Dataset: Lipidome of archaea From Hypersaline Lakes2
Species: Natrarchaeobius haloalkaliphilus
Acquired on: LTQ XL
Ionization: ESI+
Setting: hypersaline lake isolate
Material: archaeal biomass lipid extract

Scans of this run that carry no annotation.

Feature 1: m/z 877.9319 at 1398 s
527.4771 (1000)
723.6185 (674)
803.6422 (476)
373.3235 (444)
528.5448 (322)
804.7818 (248)
210.9622 (236)
427.4534 (196)
597.6136 (190)
724.6354 (181)
357.3152 (173)
339.3170 (146)
579.4666 (138)
859.7426 (132)
374.3749 (122)
405.4330 (105)
509.4702 (104)
453.3234 (101)

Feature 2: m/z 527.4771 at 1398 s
173.1246 (1000)
453.4873 (568)
355.3819 (421)
435.4735 (297)
155.0562 (280)
373.3932 (186)
247.2246 (159)
454.3364 (114)
228.9379 (111)
491.5824 (98)
509.3223 (65)
372.3001 (40)
113.1374 (36)
374.3933 (34)
261.2264 (25)
168.8478 (13)

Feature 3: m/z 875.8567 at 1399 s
527.4593 (1000)
528.5276 (214)
373.3938 (172)
405.4665 (126)
453.4712 (114)
801.8422 (85)
509.4782 (77)
597.4465 (51)
703.7655 (48)
723.5870 (41)
803.9886 (34)
211.1360 (34)
505.6008 (33)
435.7631 (26)
387.6534 (22)
529.5079 (21)
666.6635 (20)
595.6959 (20)

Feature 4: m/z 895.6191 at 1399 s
743.9001 (1000)
741.7265 (625)
617.5247 (377)
619.6031 (363)
549.5722 (245)
742.8450 (204)
877.7994 (194)
893.7812 (161)
879.7878 (134)
876.7186 (122)
875.6102 (104)
457.3193 (81)
618.6350 (80)
525.6493 (69)
739.9138 (62)
878.8033 (62)
823.9607 (61)
550.5790 (52)

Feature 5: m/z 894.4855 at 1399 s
741.8723 (1000)
617.5815 (441)
875.7893 (415)
740.0006 (272)
743.0116 (250)
877.9321 (203)
549.5530 (163)
740.9989 (141)
619.7406 (106)
523.4825 (104)
874.7087 (104)
876.7809 (99)
873.5945 (95)
891.9127 (86)
597.5681 (80)
527.6602 (74)
821.6740 (70)
615.4345 (69)

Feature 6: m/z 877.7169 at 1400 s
527.3967 (1000)
373.3536 (585)
723.5940 (538)
803.7191 (396)
528.4268 (278)
724.5899 (229)
357.1711 (218)
597.5884 (200)
804.7849 (199)
211.1106 (184)
859.9050 (178)
579.6074 (159)
453.3436 (144)
339.2969 (123)
509.5389 (92)
374.3918 (90)
435.4914 (71)
443.4311 (70)

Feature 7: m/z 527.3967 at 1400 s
173.1475 (1000)
435.4025 (346)
453.4055 (336)
454.3461 (225)
509.5227 (184)
373.1794 (175)
492.4832 (103)
356.4269 (87)
155.1856 (87)
169.2007 (40)
246.9194 (38)
248.1569 (36)
229.1996 (31)
151.1974 (24)
211.1933 (21)
156.0556 (20)
491.5238 (15)
510.4869 (14)

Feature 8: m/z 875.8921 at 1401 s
527.4932 (1000)
528.4922 (180)
373.4184 (127)
526.8505 (103)
453.4252 (99)
801.6329 (70)
597.4826 (58)
387.4603 (51)
211.1963 (50)
859.6579 (42)
509.5756 (41)
247.1158 (33)
525.4197 (32)
357.3499 (31)
803.7341 (30)
598.5973 (27)
595.5546 (24)
454.4377 (22)

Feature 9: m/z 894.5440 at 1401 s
617.4964 (1000)
741.8369 (877)
549.5221 (413)
875.7709 (358)
741.0837 (333)
739.8151 (323)
742.9132 (313)
877.9305 (284)
876.7664 (169)
615.5434 (152)
619.6649 (147)
878.9124 (141)
891.8372 (103)
874.8259 (103)
527.6495 (94)
457.3409 (93)
801.7018 (90)
523.4901 (88)

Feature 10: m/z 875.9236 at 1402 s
527.4783 (1000)
528.4814 (237)
373.3998 (161)
453.4896 (89)
597.7283 (79)
723.8015 (76)
803.6981 (75)
211.0952 (58)
801.7701 (57)
595.6265 (55)
247.1911 (50)
357.3825 (45)
435.4429 (44)
509.3386 (35)
791.7940 (34)
525.5453 (33)
802.8810 (29)
701.7935 (27)

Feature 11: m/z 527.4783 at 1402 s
173.1328 (1000)
453.4355 (443)
373.2941 (257)
247.0664 (256)
155.0771 (250)
355.4399 (249)
435.4865 (224)
454.3969 (130)
509.4667 (127)
491.5461 (84)
510.3622 (84)
356.3854 (48)
113.1215 (33)
229.2698 (32)
125.1588 (31)
436.4509 (28)
492.4292 (20)
169.1218 (17)

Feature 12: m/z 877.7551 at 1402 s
527.4748 (1000)
373.4025 (593)
723.5955 (534)
803.7089 (481)
528.4682 (312)
357.3953 (261)
427.5049 (257)
211.1203 (242)
724.6738 (236)
597.4856 (223)
804.8873 (201)
859.8928 (153)
405.4910 (117)
579.5880 (104)
509.4448 (100)
529.4769 (88)
407.6840 (87)
435.3370 (78)

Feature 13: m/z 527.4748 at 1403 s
173.0541 (1000)
355.3408 (504)
373.4561 (457)
453.4767 (365)
435.4584 (190)
155.0458 (183)
247.2575 (112)
356.2585 (98)
455.4505 (54)
509.4109 (44)
229.0474 (38)
510.7980 (37)
491.5496 (31)
149.0499 (30)
436.1448 (24)
507.5235 (23)
196.9125 (23)
169.0213 (21)

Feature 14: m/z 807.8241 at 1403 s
653.4922 (1000)
373.3951 (847)
733.6619 (779)
357.3313 (746)
527.4798 (643)
654.4555 (408)
339.2378 (379)
211.1536 (368)
734.6697 (358)
509.5246 (281)
789.6033 (206)
374.3661 (185)
528.4933 (176)
435.4007 (134)
510.4641 (99)
790.8021 (98)
453.4086 (93)
355.3517 (88)

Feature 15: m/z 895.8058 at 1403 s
617.5058 (1000)
741.8684 (995)
743.9860 (647)
893.8171 (574)
619.5112 (456)
549.3674 (454)
743.0718 (449)
877.7786 (347)
739.8869 (312)
877.0837 (267)
618.5828 (204)
615.6707 (145)
740.7324 (136)
875.8421 (111)
879.8481 (90)
550.4316 (90)
878.6888 (73)
547.4254 (59)

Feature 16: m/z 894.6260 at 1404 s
617.5128 (1000)
741.8704 (875)
875.7614 (696)
876.7817 (521)
549.5204 (513)
739.8939 (396)
740.8728 (314)
615.5474 (308)
742.9739 (259)
720.8568 (212)
619.4717 (205)
877.6905 (182)
597.3975 (168)
527.4447 (166)
874.7248 (114)
891.8000 (106)
457.4590 (101)
547.4498 (91)

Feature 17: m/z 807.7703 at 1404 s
653.6027 (1000)
527.4673 (711)
373.3473 (636)
733.6376 (576)
357.2749 (559)
211.1166 (312)
509.3923 (301)
734.7763 (291)
339.3846 (263)
654.6365 (235)
789.6503 (202)
374.3488 (196)
528.5886 (190)
435.4695 (131)
358.4220 (111)
510.5827 (91)
790.7640 (88)
340.3798 (78)

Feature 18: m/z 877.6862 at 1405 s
527.4644 (1000)
723.6453 (646)
803.6619 (639)
373.3945 (583)
724.6990 (333)
357.4029 (260)
804.9014 (258)
528.4628 (257)
211.0416 (226)
427.5190 (201)
597.5734 (200)
859.8621 (186)
579.4810 (166)
405.4101 (111)
374.4346 (107)
509.4837 (91)
453.4900 (90)
443.4124 (74)

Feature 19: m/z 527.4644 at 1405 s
173.0318 (1000)
453.3383 (507)
454.4992 (292)
155.1843 (254)
435.4488 (228)
509.5019 (185)
174.1036 (111)
247.1627 (88)
455.3628 (60)
113.0386 (50)
436.3526 (48)
181.0396 (18)
385.3158 (16)
225.1321 (14)
356.7243 (14)
374.3172 (13)
149.1497 (13)

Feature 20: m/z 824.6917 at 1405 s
805.4155 (1000)
551.7880 (850)
806.5259 (730)
660.6359 (605)
550.9449 (533)
523.5180 (355)
563.3260 (307)
552.5297 (297)
549.6621 (284)
804.6611 (283)
661.7089 (265)
807.5496 (252)
565.7451 (250)
787.1953 (201)
790.5652 (189)
537.6481 (144)
635.3717 (143)
814.8310 (142)

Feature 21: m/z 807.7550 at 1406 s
653.6376 (1000)
733.6456 (758)
734.7445 (512)
654.6711 (387)
211.1920 (375)
527.4864 (351)
528.4899 (244)
509.4629 (242)
789.7714 (235)
510.3687 (117)
790.6166 (91)
635.6048 (83)
355.4023 (82)
170.0784 (77)
491.9705 (76)
169.0624 (74)
212.1037 (73)
436.4199 (46)

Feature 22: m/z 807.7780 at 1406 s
653.5084 (1000)
733.6365 (819)
373.2301 (804)
357.3586 (655)
527.4589 (647)
654.6722 (390)
211.1529 (370)
734.6544 (310)
509.4767 (257)
339.3201 (253)
789.7048 (240)
528.5070 (150)
358.4082 (144)
435.4587 (117)
374.3577 (111)
790.6583 (90)
355.3466 (79)
197.1284 (74)

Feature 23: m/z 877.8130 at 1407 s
527.4763 (1000)
373.3570 (566)
723.6559 (537)
803.7077 (490)
357.2323 (280)
724.7026 (270)
211.1179 (226)
804.7964 (214)
528.5090 (210)
597.5814 (193)
427.4652 (192)
339.3595 (187)
579.5043 (176)
859.7880 (131)
337.3862 (111)
405.4108 (106)
374.4109 (94)
509.3072 (89)

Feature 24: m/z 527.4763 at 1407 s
173.1574 (1000)
453.3433 (618)
435.4500 (591)
155.0796 (380)
373.3897 (266)
509.3390 (234)
229.1502 (145)
454.4615 (133)
355.7964 (122)
247.1740 (119)
211.2291 (103)
510.3729 (91)
224.9966 (69)
337.3563 (59)
175.1569 (34)
280.9053 (29)
354.9242 (21)

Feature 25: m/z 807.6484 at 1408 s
733.6696 (1000)
653.5756 (948)
527.5715 (677)
373.3930 (642)
357.4233 (565)
211.0750 (306)
509.4667 (266)
789.5964 (222)
435.4336 (178)
654.6176 (178)
281.0601 (99)
734.6958 (82)
183.1152 (81)
355.3680 (74)
528.5029 (70)
225.1108 (67)
635.0579 (63)
222.8425 (41)

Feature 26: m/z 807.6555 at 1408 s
653.4666 (1000)
733.7646 (768)
373.3268 (720)
527.4876 (620)
357.3076 (545)
789.6104 (297)
211.1396 (271)
509.4473 (255)
435.4791 (204)
339.3087 (162)
355.2766 (126)
453.3911 (64)
169.1935 (60)
183.0431 (54)
491.3851 (37)
197.1695 (30)
253.2624 (27)
224.9729 (26)

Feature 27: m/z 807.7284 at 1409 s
653.4882 (1000)
373.2831 (839)
733.6022 (788)
527.4599 (732)
357.4086 (646)
734.7565 (378)
509.4659 (340)
211.1671 (330)
654.6794 (271)
435.3973 (240)
789.6722 (227)
374.2573 (200)
528.5616 (151)
358.4022 (146)
790.6157 (119)
510.5352 (93)
635.5448 (74)
355.3329 (71)

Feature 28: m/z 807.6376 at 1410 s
653.5880 (1000)
527.4276 (808)
733.7155 (731)
373.1767 (710)
357.3766 (673)
211.0981 (352)
734.6584 (285)
509.5110 (264)
339.3572 (203)
789.6656 (156)
435.5046 (135)
654.5924 (129)
453.5156 (73)
635.2575 (60)
528.5117 (57)
790.7352 (35)
172.9022 (32)
436.3295 (30)

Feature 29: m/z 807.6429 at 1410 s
653.4321 (1000)
373.2911 (825)
733.6451 (719)
527.4308 (704)
211.0806 (262)
339.2983 (237)
789.6961 (212)
509.4688 (207)
435.4016 (114)
355.3000 (74)
635.5423 (60)
197.2448 (56)
453.4464 (54)
225.1349 (53)
654.1436 (36)
169.1837 (34)
173.1465 (26)
167.0864 (22)

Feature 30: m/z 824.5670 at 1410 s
551.6172 (1000)
805.7230 (822)
806.7668 (576)
804.9697 (519)
549.8622 (495)
807.7532 (300)
662.6265 (300)
767.0637 (279)
660.7270 (264)
465.4185 (259)
523.5084 (212)
579.7662 (196)
668.9828 (185)
489.7538 (134)
811.5205 (123)
822.8910 (118)
787.2322 (107)
535.7139 (105)

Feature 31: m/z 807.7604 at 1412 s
653.6219 (1000)
733.6187 (846)
527.4402 (711)
373.4088 (689)
357.2415 (607)
789.6618 (273)
337.4105 (246)
509.3718 (238)
211.0938 (219)
197.0882 (112)
435.4238 (109)
453.4258 (67)
355.4064 (41)
173.2109 (35)
183.1454 (33)
635.4880 (31)
491.5290 (30)
169.0116 (24)

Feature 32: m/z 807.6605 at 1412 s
653.4645 (1000)
527.4089 (875)
733.6570 (768)
373.3302 (690)
509.5058 (388)
211.1491 (298)
654.6579 (265)
789.8287 (257)
734.7098 (228)
337.4053 (223)
356.8995 (210)
435.3773 (172)
355.4175 (130)
374.3248 (103)
173.1953 (81)
635.6511 (72)
528.4454 (66)
354.8074 (52)

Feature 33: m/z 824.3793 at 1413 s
805.0101 (1000)
551.5912 (905)
807.7988 (561)
660.3129 (439)
806.5598 (431)
549.7006 (408)
585.9505 (365)
523.5779 (363)
789.8063 (298)
566.1618 (292)
805.7683 (271)
552.6462 (267)
736.3130 (253)
763.5632 (225)
667.7603 (216)
371.4372 (180)
527.6071 (178)
437.7966 (169)

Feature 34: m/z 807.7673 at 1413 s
653.5524 (1000)
373.3548 (899)
733.6533 (776)
527.4193 (730)
654.6417 (419)
339.3264 (417)
734.7760 (374)
211.0419 (350)
789.6852 (310)
509.5145 (298)
337.4120 (183)
374.3790 (140)
435.4742 (136)
528.4489 (117)
790.7480 (114)
183.1438 (114)
358.3651 (102)
635.4691 (91)

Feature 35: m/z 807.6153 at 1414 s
653.5566 (1000)
733.6014 (654)
373.3775 (627)
357.4143 (466)
527.4787 (390)
789.7078 (223)
509.4344 (217)
734.8878 (156)
654.6225 (146)
211.0537 (138)
528.4736 (84)
435.5040 (74)
453.3697 (69)
491.5858 (49)
225.2489 (46)
510.5883 (45)
169.0424 (43)
355.1818 (38)

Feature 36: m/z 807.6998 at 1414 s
653.5412 (1000)
733.5924 (698)
527.5862 (618)
373.4283 (604)
357.3168 (423)
789.6522 (317)
211.1847 (249)
509.3815 (227)
435.4202 (115)
197.0979 (81)
183.0343 (50)
355.3254 (48)
169.0536 (35)
228.9569 (31)
453.2099 (29)
225.2685 (28)
734.3347 (27)
635.3471 (25)

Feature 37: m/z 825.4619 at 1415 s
807.7867 (1000)
551.6624 (292)
806.9116 (289)
808.8350 (105)
552.7719 (89)
523.7468 (80)
791.7277 (78)
760.5069 (61)
537.6754 (60)
525.9184 (53)
563.5976 (52)
772.4584 (49)
553.7714 (48)
823.9478 (43)
796.4083 (40)
662.6961 (40)
548.9409 (38)
575.9124 (35)

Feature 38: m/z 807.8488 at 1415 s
653.5925 (1000)
373.2420 (785)
527.4508 (665)
733.7415 (634)
357.2854 (609)
654.6135 (339)
211.1144 (336)
509.5418 (302)
734.7556 (285)
789.6461 (222)
528.4319 (178)
435.4694 (166)
374.3038 (124)
358.2338 (109)
790.6409 (90)
453.3986 (82)
183.1357 (80)
510.5388 (60)

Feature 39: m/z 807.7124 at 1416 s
653.4807 (1000)
733.7582 (674)
373.2965 (538)
357.3110 (470)
527.4753 (380)
211.1927 (170)
789.6281 (170)
509.4621 (144)
654.6620 (108)
435.4651 (104)
337.3528 (90)
734.7570 (71)
173.0447 (67)
196.9925 (54)
453.4155 (50)
183.0448 (46)
358.3744 (39)
510.4968 (36)

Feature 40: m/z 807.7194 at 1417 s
653.5275 (1000)
733.6514 (557)
357.4160 (495)
527.5581 (381)
509.4510 (234)
789.6921 (233)
211.1105 (192)
355.2112 (78)
453.3781 (77)
435.5211 (74)
173.0959 (55)
183.2024 (54)
169.2146 (36)
213.2436 (22)
654.1945 (22)
635.7231 (21)
195.0584 (15)
228.9898 (13)

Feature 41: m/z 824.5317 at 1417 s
551.7192 (1000)
807.7559 (839)
804.9128 (766)
805.8452 (546)
549.5391 (513)
779.9651 (358)
321.9860 (326)
806.9343 (290)
552.6783 (282)
661.8672 (258)
787.6469 (245)
564.7134 (223)
747.4582 (211)
764.6658 (208)
790.6553 (208)
662.8492 (184)
795.7996 (171)
284.2003 (169)

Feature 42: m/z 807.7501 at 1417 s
653.5740 (1000)
373.3425 (846)
733.7083 (716)
527.4029 (683)
357.3490 (606)
211.1085 (342)
654.6550 (330)
734.7073 (321)
509.4633 (305)
339.3372 (295)
789.6705 (213)
374.4275 (172)
435.4135 (167)
528.4286 (152)
510.4760 (117)
453.4661 (104)
790.6573 (94)
338.6652 (93)

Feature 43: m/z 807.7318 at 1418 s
653.6531 (1000)
733.6871 (843)
373.3757 (833)
357.2854 (592)
527.5313 (548)
789.7878 (345)
509.4979 (308)
339.3648 (301)
211.0880 (278)
435.4980 (159)
635.3752 (76)
183.0934 (62)
355.0993 (59)
197.2452 (44)
453.3683 (41)
169.0966 (38)
172.9607 (27)
225.1196 (23)

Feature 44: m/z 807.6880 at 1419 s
653.5497 (1000)
373.4323 (737)
527.4382 (592)
733.7281 (500)
357.3902 (458)
509.5465 (416)
211.1356 (361)
339.3717 (310)
337.4073 (225)
789.8169 (223)
654.6257 (194)
528.4182 (139)
734.7451 (136)
435.4414 (102)
374.4389 (97)
355.2832 (79)
197.2242 (64)
491.6962 (58)

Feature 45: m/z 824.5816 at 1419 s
660.5327 (1000)
807.8043 (888)
787.7224 (877)
807.1653 (708)
822.7717 (654)
551.7050 (595)
549.5433 (549)
537.7162 (500)
460.5394 (332)
805.4305 (331)
523.6942 (329)
791.2787 (295)
603.6609 (294)
781.8101 (287)
789.7762 (237)
662.7816 (219)
471.4488 (204)
579.3160 (195)

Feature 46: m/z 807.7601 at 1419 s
653.5424 (1000)
527.3801 (714)
373.3600 (700)
733.6913 (695)
357.3094 (580)
339.2648 (373)
654.5626 (295)
211.0790 (288)
509.4548 (262)
734.7896 (249)
789.7184 (219)
337.4162 (184)
435.4077 (170)
374.3752 (147)
355.3041 (81)
528.4223 (79)
358.4063 (78)
790.7498 (77)

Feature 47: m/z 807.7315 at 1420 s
653.6094 (1000)
733.6395 (649)
373.4041 (491)
527.5238 (478)
357.3994 (475)
789.7010 (214)
339.4166 (206)
211.1020 (188)
509.5306 (157)
435.4038 (138)
337.3943 (123)
355.4275 (67)
491.2288 (63)
453.4213 (63)
196.9980 (43)
356.7203 (23)
788.9074 (22)
635.2239 (17)

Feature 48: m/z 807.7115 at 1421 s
653.5783 (1000)
733.6650 (668)
527.5746 (636)
373.3416 (580)
357.2811 (432)
211.1505 (344)
509.3465 (306)
789.6299 (225)
734.6440 (218)
654.4794 (199)
435.4171 (183)
337.4188 (176)
355.4091 (101)
528.4985 (97)
453.4672 (92)
338.6531 (89)
374.3475 (66)
510.5330 (48)

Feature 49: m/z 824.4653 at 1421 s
807.7718 (1000)
551.5803 (770)
660.6712 (614)
806.1179 (449)
222.2030 (349)
538.6226 (288)
541.5396 (216)
715.0863 (205)
822.5539 (192)
814.1552 (190)
776.5178 (185)
771.8218 (183)
408.7117 (167)
806.8237 (159)
503.2711 (155)
762.5745 (144)
662.4473 (144)
521.5589 (123)

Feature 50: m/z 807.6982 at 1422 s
653.5386 (1000)
373.2955 (935)
733.6190 (718)
527.5178 (690)
357.3367 (676)
654.6501 (334)
734.6514 (300)
210.9959 (270)
509.4662 (253)
339.3345 (242)
789.5887 (226)
337.3368 (203)
435.2957 (185)
374.3463 (124)
528.5081 (120)
358.3950 (99)
338.6885 (91)
355.3017 (91)

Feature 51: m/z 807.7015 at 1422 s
653.6321 (1000)
373.4472 (834)
527.4439 (697)
733.5643 (662)
357.4343 (596)
211.1568 (378)
339.4100 (344)
789.5566 (262)
509.3926 (228)
453.4311 (143)
435.4886 (103)
635.6236 (58)
355.3087 (55)
197.2454 (48)
491.4591 (48)
173.1002 (31)
528.4731 (28)
222.1974 (27)

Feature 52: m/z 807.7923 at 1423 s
653.5680 (1000)
373.3869 (765)
527.4876 (635)
733.6373 (611)
357.3589 (463)
211.0046 (308)
509.5790 (230)
789.6613 (229)
654.7797 (198)
435.4786 (180)
734.7791 (179)
374.3232 (135)
337.3977 (128)
183.1913 (81)
338.8195 (79)
528.4955 (64)
197.2016 (58)
358.4362 (56)

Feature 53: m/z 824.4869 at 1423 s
551.6844 (1000)
805.4125 (843)
549.7668 (676)
748.1348 (566)
807.6078 (550)
788.6701 (541)
806.8724 (479)
804.3815 (367)
635.1407 (338)
524.3929 (338)
579.8893 (320)
786.8173 (320)
523.3780 (303)
256.1103 (298)
652.3954 (294)
577.5355 (281)
281.2922 (272)
790.8448 (271)

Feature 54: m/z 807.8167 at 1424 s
653.5080 (1000)
373.2832 (814)
357.3938 (675)
527.4128 (673)
733.6695 (610)
734.6581 (364)
211.1712 (353)
509.4003 (332)
654.5635 (311)
789.6843 (281)
339.3919 (243)
528.5261 (186)
435.4445 (184)
374.3275 (143)
510.3024 (111)
183.1256 (81)
355.3342 (77)
790.6276 (74)

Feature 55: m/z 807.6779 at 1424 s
653.4938 (1000)
733.6594 (923)
527.4753 (758)
373.3695 (608)
357.4119 (445)
509.4476 (279)
789.7604 (243)
211.0984 (239)
435.4672 (147)
197.2220 (106)
453.4734 (102)
225.2307 (66)
168.9884 (58)
491.5580 (58)
635.0552 (48)
173.1585 (42)
528.3047 (36)
247.2565 (28)

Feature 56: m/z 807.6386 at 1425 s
527.5786 (1000)
653.5813 (920)
373.3318 (873)
733.5613 (771)
357.2673 (633)
339.3880 (385)
509.4668 (361)
211.0367 (288)
654.7525 (274)
435.4095 (222)
734.6696 (215)
790.7737 (136)
789.5981 (134)
528.5536 (117)
453.3161 (96)
491.4129 (80)
355.3752 (66)
197.1378 (59)

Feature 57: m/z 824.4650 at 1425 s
805.1360 (1000)
807.5773 (661)
805.8715 (429)
715.9438 (308)
551.7059 (286)
780.5971 (270)
578.7706 (258)
787.6910 (225)
550.6364 (207)
557.5192 (202)
709.4772 (194)
746.0497 (187)
318.2975 (180)
731.6700 (178)
803.8184 (161)
591.5701 (158)
806.6916 (157)
761.8190 (151)

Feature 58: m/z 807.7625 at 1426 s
653.6068 (1000)
373.3384 (798)
733.6241 (788)
527.4101 (785)
357.2541 (690)
654.7138 (406)
734.7589 (366)
211.0583 (328)
509.5327 (323)
435.4669 (233)
789.6053 (230)
528.4551 (230)
374.4572 (167)
453.3436 (106)
790.7452 (101)
183.1085 (94)
197.1633 (85)
355.2278 (81)

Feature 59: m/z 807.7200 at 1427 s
653.6422 (1000)
733.6425 (825)
373.4152 (730)
357.2522 (623)
527.4302 (575)
789.6633 (377)
211.1677 (312)
509.4711 (209)
435.5072 (163)
355.3204 (160)
528.4899 (107)
654.6417 (105)
734.6259 (99)
374.4129 (89)
338.7017 (83)
453.2829 (68)
790.8506 (61)
169.2121 (59)

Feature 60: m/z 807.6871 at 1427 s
653.7016 (1000)
527.4875 (729)
373.4375 (619)
733.7126 (612)
357.3862 (543)
789.6006 (363)
211.2220 (309)
435.5194 (229)
509.4246 (220)
339.3398 (170)
355.2439 (89)
653.0322 (77)
528.4936 (63)
169.2087 (57)
225.2791 (55)
635.5629 (41)
319.3541 (37)
453.4537 (35)

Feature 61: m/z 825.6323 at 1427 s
807.6469 (1000)
673.7703 (312)
552.5964 (305)
523.7653 (220)
551.6008 (176)
750.0129 (169)
776.3461 (158)
809.6989 (126)
823.7274 (109)
806.7061 (108)
790.3824 (103)
549.4271 (89)
304.0865 (88)
791.8229 (87)
672.7516 (85)
678.4451 (83)
517.7070 (80)
471.1089 (79)

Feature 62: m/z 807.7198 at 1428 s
653.4742 (1000)
373.2720 (755)
733.6776 (680)
527.5444 (658)
357.2432 (630)
654.7158 (331)
734.7076 (273)
211.0592 (266)
509.4679 (209)
435.3832 (175)
528.4742 (175)
789.6376 (173)
374.3697 (147)
790.7082 (89)
453.4764 (89)
197.2492 (78)
358.3232 (77)
510.5165 (64)

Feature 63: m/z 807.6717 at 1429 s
653.6053 (1000)
527.5507 (995)
733.6695 (737)
357.3257 (486)
373.4000 (448)
509.3329 (365)
211.1106 (245)
339.3259 (232)
789.7072 (172)
453.4764 (89)
435.4740 (89)
319.2943 (71)
355.1219 (71)
528.3898 (59)
172.9101 (52)
225.1637 (43)
491.4250 (41)
183.1705 (38)

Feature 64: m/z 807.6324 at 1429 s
653.5191 (1000)
527.5287 (953)
733.6583 (847)
373.2775 (777)
357.3513 (630)
211.1288 (423)
509.5536 (394)
337.3854 (306)
734.5501 (277)
789.6867 (248)
435.4348 (239)
528.4720 (189)
654.7795 (184)
355.4023 (176)
453.3552 (131)
374.2944 (129)
358.3908 (123)
338.8904 (100)

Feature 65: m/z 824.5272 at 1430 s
805.7870 (1000)
551.6423 (965)
804.7719 (489)
807.7400 (380)
806.6688 (310)
460.5114 (256)
480.3607 (245)
797.9052 (240)
789.1221 (224)
671.8367 (215)
523.4775 (212)
642.8480 (212)
662.4340 (179)
564.3492 (173)
720.6301 (160)
791.5807 (156)
369.3881 (156)
577.5681 (150)

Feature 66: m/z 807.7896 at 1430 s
653.4800 (1000)
527.4845 (814)
373.3224 (778)
733.6599 (719)
357.2882 (719)
211.1269 (354)
654.6467 (343)
509.4604 (333)
734.6684 (315)
339.3793 (297)
337.3472 (240)
789.5959 (237)
528.5052 (205)
374.3298 (176)
453.5046 (104)
435.3363 (103)
183.1773 (99)
358.3307 (87)

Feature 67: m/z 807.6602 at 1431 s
527.5176 (1000)
373.3668 (715)
653.5699 (604)
733.6815 (574)
357.4000 (510)
509.5001 (304)
211.0468 (275)
789.7036 (185)
339.2646 (172)
435.3690 (139)
453.4783 (98)
528.5605 (97)
197.1661 (51)
183.0700 (48)
229.2442 (44)
225.1607 (34)
374.3823 (34)
319.3518 (31)

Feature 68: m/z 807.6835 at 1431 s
653.6047 (1000)
373.4113 (816)
527.5659 (764)
733.6359 (586)
357.2712 (583)
654.7396 (393)
509.3201 (340)
211.0448 (258)
789.7396 (212)
197.1922 (148)
734.6780 (146)
790.6936 (124)
435.4461 (117)
355.2219 (106)
528.4883 (104)
338.8015 (83)
374.2682 (83)
183.0830 (61)

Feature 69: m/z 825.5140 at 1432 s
807.6910 (1000)
551.7526 (417)
673.8591 (409)
671.8166 (364)
552.8061 (295)
807.0318 (262)
823.8006 (205)
648.4984 (169)
578.1292 (164)
765.2488 (145)
788.6066 (131)
537.9066 (125)
749.4545 (124)
715.7779 (120)
789.7071 (116)
523.5646 (105)
549.5381 (105)
735.7109 (99)

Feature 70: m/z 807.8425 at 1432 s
653.5598 (1000)
527.4341 (773)
373.3134 (720)
733.6912 (685)
357.4260 (575)
654.7228 (348)
509.4675 (280)
211.0379 (265)
339.4106 (244)
789.6320 (228)
528.5884 (215)
734.7503 (178)
374.3742 (159)
435.4038 (146)
790.7283 (108)
183.0267 (72)
510.3286 (71)
197.2326 (63)

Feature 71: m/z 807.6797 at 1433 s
527.4531 (1000)
653.5209 (975)
373.3386 (641)
733.7341 (473)
357.3580 (470)
339.4163 (256)
509.4045 (225)
435.4725 (209)
453.3964 (201)
211.1179 (196)
789.8210 (131)
528.4771 (120)
183.1429 (99)
281.2180 (69)
654.6378 (62)
732.9044 (62)
355.3380 (51)
197.1415 (50)

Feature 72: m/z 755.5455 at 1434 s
503.4517 (1000)
341.2758 (900)
385.3610 (771)
711.5936 (542)
667.5352 (532)
309.2897 (509)
265.2889 (497)
221.1982 (370)
353.2902 (348)
177.1757 (326)
397.3408 (233)
504.4869 (185)
712.7135 (173)
386.4611 (173)
441.4384 (165)
623.5599 (153)
342.3563 (121)
535.3437 (119)

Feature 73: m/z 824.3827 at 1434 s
671.7342 (1000)
821.8504 (555)
551.6041 (437)
805.7746 (365)
579.5810 (298)
806.7599 (295)
550.4664 (294)
660.8113 (242)
549.6613 (201)
805.0989 (200)
748.0732 (183)
552.5128 (169)
537.8403 (157)
535.7326 (155)
523.6667 (139)
616.9400 (135)
360.6634 (134)
822.7211 (134)

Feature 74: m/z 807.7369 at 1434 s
653.4958 (1000)
373.3036 (842)
527.3474 (804)
733.6508 (687)
357.3477 (643)
654.6258 (382)
211.1589 (300)
528.4698 (276)
339.4056 (263)
509.4567 (233)
734.7697 (189)
789.6151 (184)
435.3334 (140)
374.2308 (139)
358.3326 (94)
183.2303 (90)
790.7665 (87)
510.5700 (85)
